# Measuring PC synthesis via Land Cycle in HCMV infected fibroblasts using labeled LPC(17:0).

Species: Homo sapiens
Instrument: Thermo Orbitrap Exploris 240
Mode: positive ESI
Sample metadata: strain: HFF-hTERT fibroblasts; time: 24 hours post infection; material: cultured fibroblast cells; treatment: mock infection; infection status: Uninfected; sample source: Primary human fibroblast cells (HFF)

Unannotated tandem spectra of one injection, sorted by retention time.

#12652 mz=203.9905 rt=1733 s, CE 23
```
(203.991 | 9999);
(178.077 | 1683);
(76.107 | 1421)
```

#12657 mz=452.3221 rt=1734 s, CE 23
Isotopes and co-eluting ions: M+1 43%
```
(366.794 | 5854);
(341.805 | 6484);
(202.066 | 9999);
(77.028 | 5014)
```

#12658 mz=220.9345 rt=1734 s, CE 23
```
(202.089 | 2832);
(147.149 | 1718);
(104.898 | 1667);
(94.115 | 1575);
(90.977 | 9999)
```

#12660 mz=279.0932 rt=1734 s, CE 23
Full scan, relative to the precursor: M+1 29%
```
(279.093 | 9999);
(263.152 | 395);
(228.962 | 568);
(202.089 | 759);
(202.066 | 1005);
(166.013 | 413);
(165.861 | 381);
(99.020 | 470);
(78.979 | 408)
```

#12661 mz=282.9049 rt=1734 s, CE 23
```
(256.231 | 9805);
(180.812 | 9270);
(170.828 | 8277);
(58.022 | 9999)
```

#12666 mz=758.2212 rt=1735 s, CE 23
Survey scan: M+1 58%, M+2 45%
```
(503.107 | 4035);
(429.088 | 5224);
(415.037 | 4453);
(359.028 | 3183);
(355.070 | 3916);
(341.018 | 1197);
(299.062 | 9999);
(281.051 | 3208);
(239.095 | 1831);
(225.043 | 1097)
```

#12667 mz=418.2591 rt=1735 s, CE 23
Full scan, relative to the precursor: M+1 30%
```
(310.924 | 6127);
(228.970 | 9999);
(228.956 | 5405);
(183.067 | 5322);
(168.142 | 6269);
(114.119 | 5273);
(60.971 | 5449);
(57.051 | 6181);
(52.013 | 5483)
```

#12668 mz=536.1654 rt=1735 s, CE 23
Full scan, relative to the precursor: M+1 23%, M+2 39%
```
(327.973 | 6996);
(299.061 | 9999);
(281.052 | 7299);
(231.764 | 6630);
(228.972 | 7563);
(228.960 | 8002);
(149.046 | 5698);
(148.922 | 6786);
(115.143 | 6879)
```

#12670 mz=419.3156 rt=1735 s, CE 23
```
(346.352 | 7524);
(316.325 | 6664);
(297.077 | 7255);
(251.050 | 6933);
(222.233 | 7143);
(129.064 | 7397);
(98.920 | 7455);
(88.978 | 9999);
(88.880 | 7714);
(59.001 | 6884)
```

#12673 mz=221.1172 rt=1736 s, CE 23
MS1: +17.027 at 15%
```
(221.117 | 9999);
(214.915 | 518);
(202.066 | 945);
(136.150 | 629);
(113.946 | 551);
(90.977 | 2866)
```

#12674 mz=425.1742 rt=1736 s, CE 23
```
(425.175 | 9999);
(228.965 | 5175);
(224.056 | 3789);
(145.937 | 2988);
(85.971 | 3349)
```

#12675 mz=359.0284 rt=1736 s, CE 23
```
(228.966 | 9999);
(202.066 | 4558);
(84.112 | 2893)
```

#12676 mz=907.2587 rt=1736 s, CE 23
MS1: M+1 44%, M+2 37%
```
(585.195 | 7148);
(388.445 | 5869);
(355.069 | 7050);
(353.020 | 6342);
(202.089 | 9999)
```

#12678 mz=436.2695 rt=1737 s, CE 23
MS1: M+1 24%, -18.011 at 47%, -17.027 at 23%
```
(357.393 | 9999);
(130.134 | 8061);
(89.026 | 9945);
(76.018 | 9662);
(75.086 | 9848);
(60.047 | 8949)
```

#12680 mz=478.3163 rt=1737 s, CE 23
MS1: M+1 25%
```
(417.476 | 1606);
(416.986 | 1837);
(228.970 | 9999);
(224.969 | 1683);
(202.089 | 3488);
(90.985 | 2301);
(79.872 | 1598);
(79.082 | 1611)
```

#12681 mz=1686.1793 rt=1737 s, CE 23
```
(987.001 | 9999);
(707.692 | 8691);
(529.536 | 8100);
(304.243 | 8744);
(211.166 | 8188)
```

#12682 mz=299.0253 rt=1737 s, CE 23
```
(202.089 | 9999);
(74.893 | 5786)
```

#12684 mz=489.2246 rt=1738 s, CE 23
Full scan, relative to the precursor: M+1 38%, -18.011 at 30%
```
(489.225 | 9999);
(319.042 | 649);
(302.259 | 616);
(228.965 | 1110);
(220.896 | 598);
(202.066 | 1289);
(199.869 | 720);
(191.150 | 669);
(166.910 | 687);
(133.834 | 619)
```

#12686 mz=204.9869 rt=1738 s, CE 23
```
(204.987 | 9999);
(176.992 | 1420);
(176.895 | 1179);
(124.141 | 1049);
(91.064 | 1004);
(88.978 | 1837);
(84.960 | 1252);
(72.039 | 1087);
(56.985 | 1173);
(47.076 | 1038)
```

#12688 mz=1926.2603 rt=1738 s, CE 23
```
(1313.894 | 8315);
(924.106 | 9999);
(730.190 | 9701);
(694.588 | 8857);
(404.783 | 8993);
(296.333 | 8568);
(197.809 | 7099);
(165.075 | 7851);
(152.906 | 8915)
```

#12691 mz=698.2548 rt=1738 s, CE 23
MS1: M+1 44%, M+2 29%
```
(369.122 | 6796);
(341.700 | 5263);
(243.721 | 6435);
(228.972 | 6742);
(228.960 | 9892);
(202.089 | 9999);
(175.836 | 6201)
```

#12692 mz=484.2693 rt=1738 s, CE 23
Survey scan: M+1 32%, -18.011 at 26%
```
(297.326 | 6264);
(249.154 | 9496);
(242.987 | 8359);
(228.966 | 9999);
(175.810 | 6786);
(152.938 | 7592);
(107.023 | 7802);
(88.978 | 7914);
(51.961 | 6757)
```

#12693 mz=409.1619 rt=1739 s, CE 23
```
(409.163 | 9999);
(306.770 | 2204);
(287.788 | 2712);
(228.966 | 5654);
(75.013 | 2973)
```

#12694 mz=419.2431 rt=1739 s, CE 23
```
(228.963 | 8671);
(202.066 | 9999);
(176.988 | 6039);
(107.876 | 5493);
(104.058 | 6650)
```

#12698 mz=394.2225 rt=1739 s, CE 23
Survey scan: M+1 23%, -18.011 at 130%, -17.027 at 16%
```
(228.961 | 7560);
(131.848 | 7050);
(113.083 | 8628);
(88.978 | 9999);
(62.925 | 6563)
```

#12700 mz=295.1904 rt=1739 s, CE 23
```
(278.324 | 8739);
(270.269 | 8935);
(230.788 | 8720);
(123.834 | 8481);
(88.978 | 7743);
(67.041 | 9999)
```

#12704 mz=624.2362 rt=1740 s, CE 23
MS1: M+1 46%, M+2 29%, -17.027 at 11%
```
(540.839 | 9101);
(228.958 | 9999);
(169.985 | 9140);
(158.066 | 7485);
(117.000 | 8178);
(100.054 | 7441);
(96.933 | 7319);
(95.050 | 8046);
(88.978 | 8886)
```

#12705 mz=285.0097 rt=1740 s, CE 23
```
(228.970 | 9999);
(202.066 | 1499);
(174.915 | 1494);
(96.120 | 1479);
(52.992 | 1372)
```

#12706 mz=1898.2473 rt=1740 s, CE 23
```
(1429.379 | 6899);
(1305.956 | 5522);
(840.851 | 6786);
(400.014 | 6010);
(237.714 | 5078);
(202.089 | 9999);
(156.910 | 6908)
```

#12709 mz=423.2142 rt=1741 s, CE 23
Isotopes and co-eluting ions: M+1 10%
```
(423.213 | 9999);
(228.977 | 964);
(228.964 | 1794);
(203.675 | 765);
(195.672 | 739);
(62.744 | 933);
(59.244 | 804);
(54.366 | 778)
```
